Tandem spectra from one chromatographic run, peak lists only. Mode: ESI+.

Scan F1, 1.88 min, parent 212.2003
mz,intensity
86.1191,646
100.0170,108
109.0837,35
122.0755,49
125.0191,49
137.1438,26
141.0990,63
142.1707,43
152.0385,125
153.1484,999
154.1353,575
170.0840,78
176.0378,36
194.1433,152
195.2061,35

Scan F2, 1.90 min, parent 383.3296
mz,intensity
97.0936,97
107.1362,125
163.2104,75
175.1512,78
191.2163,131
201.2090,82
211.0826,142
225.1420,109
229.1492,123
231.2287,67
243.0645,100
253.2666,116
271.2106,114
285.2404,65
292.9578,109
298.3703,69
299.0188,129
323.1885,243
325.1082,188
365.3571,999
366.3960,163
383.3256,609

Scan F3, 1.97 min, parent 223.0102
mz,intensity
113.1394,37
134.1701,56
165.0534,519
170.8459,65
177.1858,297
181.9376,96
194.2245,56
205.2055,999

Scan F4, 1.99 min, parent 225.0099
mz,intensity
124.0892,72
153.0475,45
154.1140,35
161.1617,22
165.1941,127
165.9673,67
167.1769,124
193.0199,65
206.2249,30
207.2370,999

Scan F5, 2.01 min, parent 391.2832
mz,intensity
113.1551,309
149.0252,999
150.0322,489
166.9667,231
261.1725,102
279.2447,514
280.1789,875
310.1098,118
311.0287,164
332.2747,78
333.1618,244
334.0221,82
335.0608,68
336.2603,74
348.0221,91
351.1411,396
354.2303,70
366.0124,73
369.2123,335
374.2712,308
375.2018,246
387.0570,112

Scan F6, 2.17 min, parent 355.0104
mz,intensity
85.1197,28
183.1995,22
199.1262,56
229.2764,109
238.9681,82
242.2464,49
247.0461,70
255.1390,77
263.3297,36
267.1299,70
269.0941,35
293.0542,389
295.0620,464
295.9693,76
297.0851,50
298.2357,23
309.0647,835
310.1069,49
311.0539,74
319.0635,26
337.0683,999
338.2853,89

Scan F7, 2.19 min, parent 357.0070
mz,intensity
124.1436,42
133.1322,67
195.2515,61
225.1565,40
240.9459,68
247.0345,78
267.2359,91
268.0142,46
286.2063,88
295.1744,319
296.2566,91
297.0948,547
301.2738,96
310.1100,115
311.0051,999
312.1202,140
313.0697,184
321.2251,72
329.2970,44
338.1244,68
339.1291,897
340.0946,180

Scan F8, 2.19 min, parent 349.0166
mz,intensity
171.0420,53
187.0010,64
189.0165,24
189.9639,40
199.0485,92
201.0165,45
207.9742,26
215.0320,442
217.0481,27
219.0269,40
233.0065,46
233.0423,327
243.0405,28
245.0067,41
246.0142,51
259.0213,232
261.0371,586
305.0268,999
349.0167,964

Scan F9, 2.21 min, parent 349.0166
mz,intensity
163.1319,34
189.0999,24
215.0082,78
241.1348,22
261.0863,285
262.0757,53
287.1017,30
304.9965,999
305.9667,41
317.1612,28
331.2396,138
332.0291,40

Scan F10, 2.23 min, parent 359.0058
mz,intensity
133.0648,49
145.0002,61
191.1103,65
200.0276,87
238.1529,46
243.1402,79
247.2892,100
253.1936,116
273.1513,74
274.9245,53
297.0933,146
298.2527,198
299.0374,202
313.2858,376
314.1633,51
323.1184,138
326.9915,45
331.1817,122
340.0475,203
341.0803,999
342.2655,275
344.1346,82

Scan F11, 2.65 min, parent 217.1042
mz,intensity
101.0119,29
111.1084,58
134.0293,36
140.0520,43
141.0114,40
155.1848,352
157.9947,999
158.8717,81
171.1847,109
172.9752,190
176.0264,63
177.0105,72
181.1937,53
199.1322,923

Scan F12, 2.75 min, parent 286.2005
mz,intensity
85.0193,204
125.0933,36
204.0866,156
227.1011,999
228.0466,25
268.1742,23
269.2929,42

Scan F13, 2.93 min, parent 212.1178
mz,intensity
86.9529,92
97.1124,62
98.0799,107
100.0739,28
122.9183,148
140.1477,195
141.1269,301
143.1876,42
150.1649,73
152.1248,107
153.1621,999
193.2195,174
194.1385,670
201.0197,34

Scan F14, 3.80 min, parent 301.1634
mz,intensity
109.1315,60
155.1729,52
165.1284,48
167.0244,47
173.1610,50
185.1506,182
199.2236,92
209.2485,64
219.0052,127
241.2250,117
243.2299,141
255.2015,349
257.2047,294
258.2508,42
259.0660,206
260.0168,120
261.2105,37
269.1108,102
271.0530,75
274.9638,72
283.1903,999
284.2080,664

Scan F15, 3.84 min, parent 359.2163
mz,intensity
128.1097,75
172.2048,166
181.1122,140
203.1313,67
216.2677,117
223.0893,112
241.2621,77
247.2277,62
248.2694,161
263.1458,80
272.2445,62
273.3123,101
275.0175,169
277.2214,277
299.2146,507
301.2415,198
313.3314,77
318.1726,92
323.1283,254
324.2197,150
327.2476,81
341.3598,999

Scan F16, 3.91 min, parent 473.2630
mz,intensity
114.0545,120
128.9537,255
159.2050,152
256.9099,134
306.9094,128
357.1462,999
361.1540,576
362.4107,139
417.2196,648
434.3848,108
437.2618,511

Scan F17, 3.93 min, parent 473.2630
mz,intensity
199.1156,84
269.2113,83
361.2801,205
388.1244,158
389.3874,104
401.9659,70
413.2672,137
415.3347,300
416.4995,164
417.2406,999
427.4940,96
429.1142,171
432.3800,62
437.4159,977
438.3341,66
441.4522,75
444.1977,85
447.2110,53
454.3400,201
455.3481,578
456.0902,103
465.5649,68

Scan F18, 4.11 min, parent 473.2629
mz,intensity
134.0644,39
150.0188,57
357.1430,107
361.1389,94
374.3953,69
385.8666,38
387.2705,40
396.3609,43
399.3062,40
408.8237,41
412.9256,135
414.0630,68
415.1187,302
417.3041,999
429.0433,63
430.1108,51
434.8220,46
435.7104,44
437.3754,172
439.3081,51
454.1773,75
455.3232,300

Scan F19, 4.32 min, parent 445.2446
mz,intensity
271.3276,21
287.3514,39
293.1552,34
318.2587,23
355.6935,27
360.3786,26
361.0901,41
362.9850,84
385.2072,100
386.0417,47
387.1369,177
403.7023,60
404.4438,24
409.4020,70
415.0312,22
419.1744,32
426.4884,49
427.5062,242
428.1945,53
429.1432,999
429.8501,36
436.7994,83

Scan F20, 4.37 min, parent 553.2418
mz,intensity
375.1558,27
433.3507,21
467.9216,40
469.0997,50
469.8004,20
471.0826,63
482.3505,42
489.3810,26
493.2832,123
495.1708,999
509.2696,30
511.0648,23
512.5373,27
513.1752,53
515.3195,26
517.2520,44
524.6743,36
527.0152,22
535.3477,203
545.4659,41
546.8535,30

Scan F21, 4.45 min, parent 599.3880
mz,intensity
158.9913,54
166.1886,35
184.1124,591
202.2067,41
216.0598,425
242.2092,27
298.1123,999
302.2343,188
367.2542,39
385.2890,210
459.2396,86
467.3138,212
499.2668,559
500.3632,23
517.0366,23
541.1375,57
581.3600,22

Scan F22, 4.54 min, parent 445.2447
mz,intensity
167.1744,21
341.0475,49
361.0376,35
363.0824,79
369.0618,21
385.3284,119
386.1606,25
387.0518,103
401.1293,44
403.2099,25
409.3643,37
418.8074,32
424.9542,27
427.3216,164
428.5050,102
429.1320,999

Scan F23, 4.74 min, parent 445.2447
mz,intensity
293.1749,26
313.1241,22
319.1260,20
337.2982,28
341.0717,69
360.9317,24
385.2333,68
387.1272,131
401.3052,47
403.1275,26
404.2941,27
406.9869,27
409.1602,113
427.3191,285
429.0510,999
430.1238,37
437.2754,21

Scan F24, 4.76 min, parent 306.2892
mz,intensity
110.1221,271
121.0039,146
122.1546,84
175.1888,231
179.1521,81
191.0965,72
200.0580,228
202.1482,78
202.8954,88
207.2631,467
221.0289,512
233.1341,68
245.9739,251
247.0108,324
253.2149,67
265.1845,89
266.1335,106
270.2683,162
271.1642,293
277.2799,83
288.2376,999
289.1250,996

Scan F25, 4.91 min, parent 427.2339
mz,intensity
101.0943,39
129.0748,285
163.0791,26
224.8241,37
269.2359,999
277.3068,26
287.3139,200
288.3564,24
291.2657,24
309.3728,46
315.3347,112
342.1563,82
343.1059,56
367.1618,166
369.0315,222
369.8969,20
385.3111,34
387.1231,32
391.4740,20
398.1494,23
409.3974,350
410.2591,110

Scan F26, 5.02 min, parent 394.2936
mz,intensity
85.0830,295
123.0967,71
151.1057,72
157.1329,105
173.1249,80
175.8585,67
189.1882,263
191.2286,434
205.2362,245
215.2759,390
217.1473,94
233.1814,470
331.2874,113
333.9520,156
335.2500,859
335.9037,176
337.1124,316
338.0201,999
354.8613,100
376.3745,487
377.2293,511
394.2890,537

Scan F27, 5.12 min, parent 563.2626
mz,intensity
201.1167,115
277.2618,85
340.4014,246
443.3653,94
462.9710,85
478.0667,194
478.9652,243
482.1024,116
502.5154,244
503.2069,524
504.9001,999
506.0575,185
507.2627,846
519.7811,172
527.2770,141
535.1318,143
536.9485,316
538.0491,174
544.5309,192
545.1628,251
546.0833,283
547.3080,235

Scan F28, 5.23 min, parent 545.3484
mz,intensity
339.3534,165
387.3123,304
448.2834,136
460.4547,289
463.1154,307
482.3624,213
484.6941,475
485.5742,217
487.1166,999
488.2578,275
491.7238,205
501.1046,451
502.1280,184
505.3080,322
509.1738,309
519.1254,319
523.0875,283
526.4869,145
527.1714,470
528.3159,351
529.3506,363
536.1408,153

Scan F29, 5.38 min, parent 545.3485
mz,intensity
184.0930,232
211.0203,119
219.0194,144
249.0702,103
327.1316,184
345.1451,175
349.2823,109
357.2108,145
371.2106,95
429.2116,103
451.4540,96
463.1140,151
474.1893,157
485.2322,695
487.0545,945
487.7797,315
501.2562,304
518.8688,171
520.1184,125
527.2488,999
528.2863,150
530.3287,169

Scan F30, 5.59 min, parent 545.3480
mz,intensity
131.0748,213
182.1262,131
186.1435,95
233.0126,156
351.3009,113
385.2342,351
405.2850,164
459.1346,100
460.0735,112
463.6867,119
485.0798,652
486.4727,314
487.2559,999
500.9938,405
501.8412,94
502.8504,159
503.9312,103
505.1022,135
509.3735,107
526.4529,521
527.3175,936
528.1140,143

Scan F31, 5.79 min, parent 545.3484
mz,intensity
183.9317,140
186.0264,93
377.2747,87
387.2683,190
429.1479,109
430.4616,85
443.0947,102
449.3331,83
457.4286,84
459.4970,420
460.3013,108
463.2018,164
482.2283,153
484.3329,117
485.2193,200
487.3808,299
501.2060,170
513.2747,96
526.5704,758
527.4017,999
528.2722,205
533.9479,113

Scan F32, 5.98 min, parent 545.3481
mz,intensity
184.1933,213
185.2088,168
213.0122,102
333.3145,83
345.0928,79
363.4356,70
386.2731,68
409.4288,129
460.1101,80
465.2341,76
469.4322,60
485.2136,302
486.4869,161
487.1781,372
488.2268,70
501.1688,125
508.9563,75
512.2100,72
526.4250,999
527.3928,780
528.4476,184
536.4747,149

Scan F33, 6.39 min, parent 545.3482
mz,intensity
184.0079,959
185.0183,261
487.1360,33
527.3223,999

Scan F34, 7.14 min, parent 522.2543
mz,intensity
184.0958,40
223.2509,56
263.3313,32
345.3589,48
376.4052,85
377.3882,47
391.4501,84
392.3945,47
394.4037,34
439.4874,38
440.4195,39
449.4724,36
457.4369,434
458.4715,384
461.1569,359
462.3050,31
467.4404,397
468.3963,319
485.4560,873
486.4664,846
503.4721,981
504.4594,999

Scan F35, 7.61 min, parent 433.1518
mz,intensity
147.0979,23
159.0634,43
215.2032,124
223.0569,107
226.9856,26
244.9803,123
271.1861,80
279.0850,352
320.9938,434
322.9870,34
335.1838,520
375.2549,31
377.0712,999
415.3730,120

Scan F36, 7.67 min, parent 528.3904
mz,intensity
102.0524,32
104.1065,334
134.0119,32
178.9294,33
184.0728,999
269.1706,34
283.2622,41
317.3526,39
352.2425,40
510.3861,60

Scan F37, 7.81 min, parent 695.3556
mz,intensity
325.3107,385
349.3741,402
423.8828,442
551.7371,287
552.5861,217
565.5433,311
579.5570,664
587.6698,254
610.5676,409
619.4272,411
633.4470,525
635.4253,444
637.3724,430
655.0904,446
659.3619,416
661.4622,349
663.2849,561
665.2712,301
676.3829,359
677.6441,396
678.5461,562
686.7456,999

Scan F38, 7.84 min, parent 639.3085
mz,intensity
337.0221,31
338.0260,33
393.0857,40
394.0885,87
395.0909,73
471.1212,26
525.1775,20
526.1818,160
527.1848,304
582.2440,219
583.2471,999
639.3090,169

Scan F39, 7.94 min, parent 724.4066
mz,intensity
292.3635,103
325.3943,107
350.1233,89
635.8343,103
637.3253,999
639.4153,213
642.6320,105
646.3735,132
647.4716,96
659.4402,111
663.4457,104
664.4473,249
665.4827,351
666.4584,246
675.3688,170
679.5099,116
688.1755,150
690.6099,276
692.4223,167
701.8235,107
706.4119,621
707.4839,408

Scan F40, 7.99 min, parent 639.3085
mz,intensity
337.0226,27
338.0263,27
393.0854,42
394.0882,72
395.0909,76
470.1180,23
471.1219,30
526.1821,143
527.1849,298
582.2448,198
583.2476,999
639.3102,154

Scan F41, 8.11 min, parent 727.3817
mz,intensity
118.8701,21
128.9532,497
184.0727,30
283.1096,27
313.1188,47
325.2097,53
369.1812,322
425.1581,189
426.1484,25
557.2060,150
595.9832,21
613.2673,718
614.2751,47
655.3904,27
656.4036,30
669.3292,999
670.3352,76
727.3824,92

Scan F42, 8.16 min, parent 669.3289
mz,intensity
181.0258,167
189.0309,25
227.0465,29
245.0932,71
283.1090,114
313.1194,289
339.1711,27
353.1870,28
369.1815,999
383.1973,31
501.1429,38
557.2052,548
613.2676,979
669.3293,466

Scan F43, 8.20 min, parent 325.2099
mz,intensity
95.0899,61
117.0194,77
165.2122,67
169.1397,61
197.0954,62
209.2338,239
212.9400,43
226.2109,48
235.1420,44
240.0753,55
251.2379,56
254.2604,102
255.2427,100
266.2231,92
267.2144,192
279.0940,316
279.9104,61
281.2516,54
289.3064,195
306.3348,151
307.2868,999
308.2343,152

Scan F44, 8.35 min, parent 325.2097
mz,intensity
114.0439,49
151.1549,84
155.1341,81
177.0237,47
191.2191,82
207.2327,59
209.2367,218
210.1635,241
212.2607,62
236.1769,53
249.3033,64
255.3125,154
265.2563,241
266.1243,47
267.2610,172
268.1740,54
278.2523,76
283.1394,156
289.3121,308
293.1003,77
307.3204,999
308.3660,126

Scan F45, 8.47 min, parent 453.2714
mz,intensity
114.9793,26
128.9531,26
132.0063,183
132.9903,36
156.0062,109
173.0327,999
239.0586,23
335.1505,34
337.1665,221
371.1613,111

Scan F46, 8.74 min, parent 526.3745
mz,intensity
184.0326,743
185.0422,335
186.0450,190
468.2392,26
506.4603,28
508.4090,999
509.4366,54

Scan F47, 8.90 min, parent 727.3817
mz,intensity
388.0880,138
449.5483,107
546.3604,264
547.4263,112
559.4983,92
593.2280,128
623.1982,298
624.2546,999
642.2644,348
643.4288,118
644.9116,339
645.5157,360
659.2245,164
667.3934,329
669.4157,522
679.5293,288
683.4885,87
695.6154,117
701.4400,104
709.4396,303
716.4406,123
718.6131,153

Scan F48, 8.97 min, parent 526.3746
mz,intensity
184.0409,403
185.0430,138
186.0212,74
506.4901,47
507.3771,955
508.3568,999

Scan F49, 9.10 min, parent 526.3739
mz,intensity
184.0527,410
185.0995,152
186.0647,60
506.4756,53
507.4053,999
508.3809,971

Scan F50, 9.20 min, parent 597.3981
mz,intensity
163.1126,22
219.1739,999

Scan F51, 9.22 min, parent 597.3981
mz,intensity
219.1316,999
524.1880,35
579.5697,108
580.3354,83

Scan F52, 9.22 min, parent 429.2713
mz,intensity
114.9795,33
132.0064,175
132.9904,34
156.0064,122
173.0328,999
191.0435,32
371.2197,112

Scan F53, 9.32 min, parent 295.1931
mz,intensity
105.0383,21
140.1416,41
153.0157,21
165.1353,43
175.2110,31
185.0541,26
203.1681,54
212.9702,24
221.2016,999
222.2431,40
225.1213,23
231.1986,35
235.2363,54
237.2857,86
239.2300,460
249.2836,73
253.1210,61
263.3130,44
277.2030,965
278.2467,210

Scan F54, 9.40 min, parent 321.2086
mz,intensity
123.1614,51
146.8228,23
149.1250,43
153.0128,52
171.1858,112
179.1991,146
195.2086,27
215.0881,65
232.7640,29
236.2621,48
245.2946,68
250.2725,27
251.3015,125
261.2451,154
263.2652,135
275.2325,105
277.2055,44
278.2066,72
279.7311,52
293.3254,30
303.3414,999
304.2773,352

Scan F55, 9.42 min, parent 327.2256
mz,intensity
89.1094,97
112.0982,57
123.1345,105
133.0338,786
137.1261,190
177.0790,196
217.1536,129
221.1627,87
239.1119,215
250.9401,999
253.2426,142
265.2486,107
267.2133,139
269.1112,188
271.2890,106
281.2965,161
282.2534,64
283.1123,110
285.2557,87
299.2221,181
309.2497,810
310.1924,105

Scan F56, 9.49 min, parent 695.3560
mz,intensity
353.3422,71
363.1663,84
364.2242,101
365.3157,185
383.2182,79
390.9527,70
411.2286,118
413.0047,165
457.2046,371
460.3332,72
503.2920,89
593.7100,113
597.6561,144
621.5429,408
635.5399,104
636.9550,83
637.5669,358
646.4927,179
657.3516,82
659.4410,999
677.6065,525
678.5264,89

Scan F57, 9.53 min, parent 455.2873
mz,intensity
114.9795,35
132.0063,191
132.9903,41
156.0063,133
170.9949,38
173.0327,999
185.0103,49
191.0435,28
337.1666,41
339.1819,116

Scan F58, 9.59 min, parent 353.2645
mz,intensity
123.1292,103
125.0919,33
144.1524,36
173.1617,93
175.1227,68
206.8440,34
211.2416,53
219.2288,81
230.2553,61
240.1903,36
261.3258,64
269.3147,48
279.2531,102
282.2171,105
293.2458,93
294.1590,88
295.2163,169
297.1821,34
307.2922,45
311.3182,87
335.2817,999
336.2018,109

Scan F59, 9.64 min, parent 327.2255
mz,intensity
81.0870,37
133.0801,662
177.0991,378
183.2065,41
197.2245,46
211.2180,71
215.1300,40
217.2052,107
235.2901,59
239.1231,142
243.2397,38
251.0398,999
253.1999,86
267.2660,147
268.2362,61
271.1794,161
283.2356,184
285.0712,53
291.3317,45
308.2854,63
309.3427,702
310.2411,89

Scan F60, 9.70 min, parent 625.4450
mz,intensity
431.4729,310
432.4081,999
487.4627,25
540.1370,80
541.2448,32
543.2616,127
565.2568,119
566.4260,57
567.3610,155
581.1961,31
595.7115,27
606.7566,72
608.2766,323
616.4891,32

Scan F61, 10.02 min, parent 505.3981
mz,intensity
104.9913,155
128.9527,416
133.0858,242
148.1243,151
163.1729,144
164.9237,151
177.1126,171
177.7965,130
184.8886,198
188.8219,142
251.2022,255
304.2293,145
307.2594,192
347.4252,291
357.2767,208
398.8550,135
403.3526,149
443.3148,130
445.3965,254
451.3954,194
469.4027,999
487.4118,698

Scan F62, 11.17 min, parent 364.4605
mz,intensity
85.1012,133
149.0883,146
188.0944,68
203.0590,89
217.1799,104
219.2433,126
237.0012,72
264.0894,118
265.2726,112
298.2295,60
304.0257,233
305.2570,53
309.2233,75
320.7647,61
328.3092,411
331.3947,129
334.4030,244
346.3083,744
347.3190,999

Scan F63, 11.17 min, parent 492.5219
mz,intensity
114.9795,27
132.0063,141
132.9903,32
156.0063,93
173.0326,999
191.0434,32
434.4698,103
492.5224,31

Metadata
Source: Homo sapiens
MS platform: LTQ Velos ETD
Study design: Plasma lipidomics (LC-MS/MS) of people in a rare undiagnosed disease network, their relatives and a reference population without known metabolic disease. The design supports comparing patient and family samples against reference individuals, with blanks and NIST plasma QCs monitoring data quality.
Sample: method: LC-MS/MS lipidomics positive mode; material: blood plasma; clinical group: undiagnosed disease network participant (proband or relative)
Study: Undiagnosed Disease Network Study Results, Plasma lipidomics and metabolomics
